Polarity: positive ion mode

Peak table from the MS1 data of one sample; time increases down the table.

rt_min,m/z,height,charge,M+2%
17.64,752.545,2.4e1,-,-
17.64,500.527,1.4e1,-,-
17.65,158.969,5.8e1,-,-
17.65,589.545,5.4e1,-,-
17.65,643.584,4.6e1,-,-
17.65,371.290,2.3e1,-,-
17.65,465.433,1.0e1,-,-
17.66,571.491,3.8e1,-,-
17.66,597.632,3.1e1,-,-
17.66,569.593,2.7e1,-,-
17.66,597.517,2.6e1,-,-
17.66,102.093,2.3e1,-,-
17.67,687.656,5.0e1,-,-
17.67,685.649,4.2e1,-,-
17.67,401.302,3.7e1,-,-
17.67,523.505,3.5e1,-,-
17.67,516.451,1.6e1,-,-
17.67,575.532,6.1e1,-,-
17.67,553.550,5.8e1,-,-
17.67,601.558,5.8e1,-,-
17.67,561.520,5.0e1,-,-
17.67,507.473,3.0e1,-,-
17.67,491.455,1.6e1,-,-
17.67,410.365,1.4e1,-,-
17.67,826.728,1.3e1,-,-
17.67,173.079,1.0e1,-,-
17.68,628.580,5.9e1,-,-
17.68,655.605,5.7e1,-,-
17.68,545.491,3.5e1,-,-
17.68,555.585,2.8e1,-,-
17.68,477.415,1.8e1,-,-
17.69,651.664,6.1e1,-,-
17.69,712.684,3.8e1,-,-
17.69,542.574,2.5e1,-,-
17.69,399.312,2.0e1,-,-
17.69,491.433,1.9e1,-,-
17.70,628.590,5.7e1,-,-
17.70,537.530,4.7e1,-,-
17.70,669.616,4.4e1,-,-
17.70,525.529,4.0e1,-,-
17.70,611.637,3.9e1,-,-
17.70,498.506,3.4e1,-,-
17.70,764.765,2.6e1,-,-
17.70,754.709,2.4e1,-,-
17.71,654.646,6.1e1,-,-
17.71,587.527,5.8e1,-,-
17.71,629.580,5.8e1,-,-
17.71,575.543,5.2e1,-,-
17.71,559.503,4.3e1,-,-
17.71,523.510,3.6e1,-,-
17.71,531.470,3.5e1,-,-
17.71,532.489,3.5e1,-,-
17.71,445.329,3.3e1,-,-
17.71,487.383,2.8e1,-,-
17.71,490.430,2.7e1,-,-
17.71,511.494,2.1e1,-,-
17.71,407.349,2.0e1,-,-
17.71,527.440,1.9e1,-,-
17.72,522.502,5.6e1,-,-
17.72,716.711,4.5e1,-,-
17.72,129.991,4.0e1,-,-
17.72,755.692,2.3e1,-,-
17.72,527.544,2.1e1,-,-
17.72,498.515,3.0e1,-,-
17.73,656.618,5.7e1,-,-
17.73,642.592,5.6e1,-,-
17.73,510.504,4.7e1,-,-
17.73,584.611,3.8e1,-,-
17.73,557.473,3.3e1,-,-
17.73,492.451,2.6e1,-,-
17.73,555.460,2.4e1,-,-
17.73,415.306,2.1e1,-,-
17.73,812.808,1.5e1,-,-
17.73,875.714,1.5e1,-,-
17.73,781.700,1.5e1,-,-
17.74,586.533,5.7e1,-,-
17.74,704.705,5.5e1,-,-
17.74,670.628,5.1e1,-,-
17.74,699.654,4.2e1,-,-
17.74,512.523,3.8e1,-,-
17.74,663.474,2.8e1,-,-
17.74,752.513,2.0e1,-,-
17.75,601.548,6.2e1,-,-
17.75,657.622,5.5e1,-,-
17.75,698.642,5.4e1,-,-
17.75,696.690,4.8e1,-,-
17.75,744.718,4.5e1,-,-
17.75,613.543,3.9e1,-,-
17.75,626.567,3.2e1,-,-
17.75,719.692,3.2e1,-,-
17.75,335.284,2.1e1,-,-
17.76,537.518,6.0e1,-,-
17.76,524.517,5.7e1,-,-
17.76,615.555,5.6e1,-,-
17.76,671.636,4.6e1,-,-
17.76,681.613,4.3e1,-,-
17.76,726.682,4.0e1,-,-
17.76,496.497,3.7e1,-,-
17.76,518.466,3.4e1,-,-
17.76,506.468,3.4e1,-,-
17.76,413.281,2.8e1,-,-
17.77,553.550,5.8e1,-,-
17.77,547.504,5.2e1,-,-
17.77,533.489,4.7e1,-,-
17.77,691.695,4.6e1,-,-
17.77,357.269,3.7e1,-,-
17.77,147.989,2.0e1,-,-
17.77,485.401,1.8e1,-,-
17.77,451.408,1.3e1,-,-
17.78,661.636,6.1e1,-,-
17.78,684.647,5.8e1,-,-
17.78,643.603,5.4e1,-,-
17.78,549.524,5.2e1,-,-
17.78,520.482,3.4e1,-,-
17.78,502.440,1.8e1,-,-
17.78,597.617,4.4e1,-,-
17.78,503.429,2.8e1,-,-
17.78,583.489,2.6e1,-,-
17.78,748.775,2.1e1,-,-
17.79,706.708,4.6e1,-,-
17.79,106.092,1.8e1,-,-
17.82,156.994,4.8e1,-,-
17.82,102.033,4.4e1,-,-
17.82,566.722,4.2e1,-,-
17.83,138.977,5.8e1,-,-
17.83,108.964,2.9e1,-,-
17.83,466.748,1.9e1,-,-
17.83,520.737,3.5e1,-,-
17.83,124.960,3.5e1,-,-
17.84,370.840,5.0e1,-,-
17.84,358.822,5.0e1,-,-
17.84,199.992,2.6e1,-,-
17.85,147.970,4.1e1,-,-
17.86,165.987,6.2e1,-,-
17.86,257.916,1.9e1,-,-
17.88,253.915,5.4e1,-,-
17.89,353.838,5.7e1,-,-
17.89,174.958,4.8e1,-,-
17.89,217.868,2.8e1,-,-
17.89,429.746,2.7e1,-,-
17.89,413.756,2.1e1,-,-
17.89,283.916,1.6e1,-,-
17.89,296.869,1.6e1,-,-
17.90,425.772,4.1e1,-,-
17.90,160.968,2.0e1,-,-
17.91,479.716,2.2e1,-,-
17.91,520.730,2.0e1,-,-
17.92,320.879,2.2e1,-,-
17.93,270.897,5.2e1,-,-
17.93,167.985,1.0e1,-,-
17.94,171.995,6.2e1,-,-
17.94,494.815,3.8e1,-,-
17.94,109.025,2.4e1,-,-
17.94,163.996,1.7e1,-,-
17.94,124.958,1.4e1,-,-
17.94,138.993,1.8e1,-,-
17.94,566.723,1.7e1,-,-
17.94,112.518,9.9e0,-,-
17.95,171.998,5.5e1,-,-
17.95,304.894,4.7e1,-,-
17.95,262.863,3.9e1,-,-
17.95,110.521,3.9e1,-,-
17.95,146.982,2.8e1,-,-
17.95,300.905,2.6e1,-,-
17.95,183.984,2.4e1,-,-
17.95,375.802,2.0e1,-,-
17.95,180.987,1.2e1,-,-
17.96,126.963,3.2e1,-,-
17.96,117.939,3.1e1,-,-
17.96,172.967,3.0e1,-,-
17.96,406.797,2.5e1,-,-
17.96,100.508,2.5e1,-,-
17.96,125.971,1.7e1,-,-
17.96,103.958,1.3e1,-,-
17.97,137.993,3.2e1,-,-
17.97,127.455,1.5e1,-,-
17.97,434.730,1.4e1,-,-
17.97,462.833,1.1e1,-,-
17.97,102.018,1.0e1,-,-
17.97,134.475,8.1e0,-,-
17.98,201.010,4.4e1,-,-
17.98,512.834,3.8e1,-,-
17.98,260.878,3.7e1,-,-
17.99,185.921,1.8e1,-,-
17.99,108.971,1.0e1,-,-
18.00,169.983,5.7e1,-,-
18.00,185.987,2.1e1,-,-
18.00,136.464,1.6e1,-,-
18.00,110.967,8.7e0,-,-
18.00,254.865,8.1e0,-,-
18.00,299.914,2.5e1,-,-
18.00,642.660,1.0e1,-,-
18.01,275.896,5.4e1,-,-
18.01,176.974,2.1e1,-,-
18.02,525.727,2.2e1,-,-
18.02,298.823,1.2e1,-,-
18.03,410.800,1.0e1,-,-
18.04,260.882,3.5e1,-,-
18.04,131.973,2.4e1,-,-
18.04,183.987,2.3e1,-,-
18.04,163.996,1.4e1,-,-
18.05,276.905,2.9e1,-,-
18.05,264.885,1.1e1,-,-
18.05,304.899,3.5e1,-,-
18.05,285.903,2.0e1,-,-
18.06,149.957,2.7e1,-,-
18.06,218.873,1.7e1,-,-
18.07,291.871,1.7e1,-,-
18.07,108.963,1.1e1,-,-
18.07,102.020,9.1e0,-,-
18.08,256.894,2.8e1,-,-
18.08,217.864,1.9e1,-,-
18.08,296.863,9.1e0,-,-
18.09,244.872,3.7e1,-,-
18.09,480.729,3.7e1,-,-
18.09,318.798,3.3e1,-,-
18.09,187.964,1.6e1,-,-
18.09,412.770,1.0e1,-,-
18.09,435.712,9.4e0,-,-
18.09,413.749,9.1e0,-,-
18.10,259.896,4.7e1,-,-
18.10,143.963,3.7e1,-,-
18.10,235.879,1.7e1,-,-
18.10,185.925,1.4e1,-,-
18.11,263.873,4.8e1,-,-
18.11,436.724,8.0e0,-,-
18.12,361.793,1.7e1,-,-
18.12,507.723,1.2e1,-,-
18.12,109.021,1.0e1,-,-
18.13,230.885,1.4e1,-,-
18.13,158.005,1.3e1,-,-
18.15,145.938,4.8e1,-,-
18.15,260.887,3.1e1,-,-
18.15,136.459,9.3e0,-,-
18.16,112.962,3.8e1,-,-
18.16,218.871,1.8e1,-,-
18.16,110.525,1.3e1,-,-
18.16,129.962,1.5e1,-,-
18.17,285.898,1.7e1,-,-
18.17,103.959,1.2e1,-,-
18.18,259.897,4.2e1,-,-
18.19,318.796,3.0e1,-,-
18.19,112.022,1.8e1,-,-
18.19,180.997,1.1e1,-,-
18.19,110.520,1.0e1,-,-
18.20,100.512,2.3e1,-,-
18.20,145.966,1.4e1,-,-
18.20,410.775,1.3e1,-,-
18.21,143.962,4.7e1,-,-
18.21,512.836,1.4e1,-,-
18.21,261.881,1.2e1,-,-
18.21,131.976,2.2e1,-,-
18.21,155.983,1.2e1,-,-
18.21,185.922,8.0e0,-,-
18.22,144.993,9.6e0,-,-
18.23,241.890,2.2e1,-,-
18.24,184.980,1.6e1,-,-
18.25,149.956,1.4e1,-,-
18.25,158.011,8.1e0,-,-
18.26,238.374,8.1e0,-,-
18.27,263.872,3.6e1,-,-
18.27,126.969,1.5e1,-,-
18.27,163.942,9.1e0,-,-
18.27,114.971,5.2e1,-,-
18.27,102.092,1.4e1,-,-
18.28,125.967,1.3e1,-,-
18.28,146.941,1.1e1,-,-
18.29,131.937,8.8e0,-,-
18.30,241.887,2.5e1,-,-
18.30,135.950,1.2e1,-,-
18.30,126.977,1.1e1,-,-
18.31,145.933,3.4e1,-,-
18.32,112.019,9.1e0,-,-
18.33,139.970,5.9e1,-,-
18.34,305.907,1.3e1,-,-
18.34,260.892,1.2e1,-,-
18.35,117.939,3.5e1,-,-
18.36,144.977,9.3e0,-,-
18.37,408.790,3.4e1,-,-
18.37,100.933,1.5e1,-,-
18.37,137.971,1.1e1,-,-
18.38,111.976,4.3e1,-,-
18.38,154.971,2.1e1,-,-
18.38,139.030,9.1e0,-,-
18.39,135.950,2.1e1,-,-
18.39,453.796,1.5e1,-,-
18.41,139.967,4.5e1,-,-
18.41,124.960,9.1e0,-,-
18.42,117.942,3.2e1,-,-
18.43,107.953,1.6e1,-,-
18.43,156.972,1.5e1,-,-
18.43,140.999,9.1e0,-,-
18.44,111.020,1.1e1,-,-
18.45,262.869,1.2e1,-,-
18.46,263.871,3.2e1,-,-
18.47,126.968,1.0e1,-,-
18.48,125.963,1.1e1,-,-
18.49,107.956,1.4e1,-,-
18.49,146.945,1.9e1,-,-
18.50,184.987,1.3e1,-,-
18.51,163.950,1.4e1,-,-
18.51,256.885,8.8e0,-,-
18.52,135.951,3.0e1,-,-
18.52,100.937,2.1e1,-,-
18.52,453.792,1.6e1,-,-
18.52,163.944,1.6e1,-,-
18.53,114.968,2.6e1,-,-
18.54,139.024,8.1e0,-,-
18.54,182.982,2.8e1,-,-
18.54,100.508,9.0e0,-,-
18.55,155.001,1.9e1,-,-
18.55,414.770,8.1e0,-,-
18.56,102.092,1.2e1,-,-
18.57,258.892,5.4e1,-,-
18.59,408.790,2.3e1,-,-
18.60,145.934,4.6e1,-,-
18.60,186.960,3.4e1,-,-
18.60,146.940,2.5e1,-,-
18.60,156.972,1.3e1,-,-
18.60,512.825,9.1e0,-,-
18.60,143.963,4.0e1,-,-
18.60,275.893,9.1e0,-,-
18.61,135.947,3.4e1,-,-
18.62,117.938,4.6e1,-,-
18.64,126.962,8.1e0,-,-
18.66,163.939,1.8e1,-,-
18.68,185.987,8.1e0,-,-
18.69,241.890,1.4e1,-,-
18.71,112.963,1.3e1,-,-
18.72,146.944,2.7e1,-,-
18.73,139.967,2.8e1,-,-
18.74,263.869,2.2e1,-,-
18.74,115.980,1.3e1,-,-
18.74,193.919,8.1e0,-,-
18.76,100.935,2.9e1,-,-
18.78,117.939,5.2e1,-,-
18.78,258.896,2.2e1,-,-
18.78,235.882,1.2e1,-,-
18.82,115.966,1.0e1,-,-
18.82,111.975,1.4e1,-,-
18.83,182.975,1.7e1,-,-
18.84,163.943,1.8e1,-,-
18.84,102.093,1.1e1,-,-
18.85,246.872,3.0e1,-,-
18.85,235.878,8.4e0,-,-
18.85,116.947,8.1e0,-,-
18.86,159.964,1.6e1,-,-
18.86,155.002,1.2e1,-,-
18.87,143.960,3.8e1,-,-
18.88,241.893,1.0e1,-,-
18.88,112.958,9.9e0,-,-
18.89,408.798,2.3e1,-,-
18.90,107.952,2.1e1,-,-
18.93,131.971,8.1e0,-,-
18.93,131.931,7.9e0,-,-
18.93,163.948,1.7e1,-,-
18.93,101.966,9.1e0,-,-
18.94,142.966,2.4e1,-,-
18.94,102.092,1.3e1,-,-
18.96,128.957,3.1e1,-,-
18.96,235.880,1.1e1,-,-
18.98,128.954,3.3e1,-,-
18.98,155.006,1.1e1,-,-
18.98,195.915,1.3e1,-,-
18.99,146.940,3.1e1,-,-
18.99,107.952,2.7e1,-,-
19.03,143.965,3.7e1,-,-
19.05,128.952,3.3e1,-,-
19.06,102.095,1.2e1,-,-
19.07,146.943,2.3e1,-,-
19.07,163.943,1.9e1,-,-
19.10,158.964,5.8e1,-,-
19.10,145.936,5.4e1,-,-
19.10,143.957,2.6e1,-,-
19.10,195.918,9.1e0,-,-
19.12,135.948,4.4e1,-,-
19.12,139.968,2.4e1,-,-
19.17,107.955,2.2e1,-,-
19.19,102.097,1.7e1,-,-
19.19,408.798,1.3e1,-,-
19.20,130.968,2.4e1,-,-
19.20,246.867,1.3e1,-,-
19.21,128.953,3.5e1,-,-
19.21,143.964,3.3e1,-,-
19.26,113.968,5.9e1,-,-
19.27,146.944,2.4e1,-,-
19.27,142.965,1.6e1,-,-
19.31,143.959,2.8e1,-,-
19.31,163.943,1.6e1,-,-
19.32,114.971,1.2e1,-,-
19.33,185.984,8.1e0,-,-
19.35,186.961,2.2e1,-,-
19.36,146.940,2.0e1,-,-
19.36,130.967,3.0e1,-,-
19.37,155.006,9.3e0,-,-
19.40,143.963,2.6e1,-,-
19.40,107.956,2.1e1,-,-
19.42,118.943,5.0e1,-,-
19.44,107.954,2.1e1,-,-
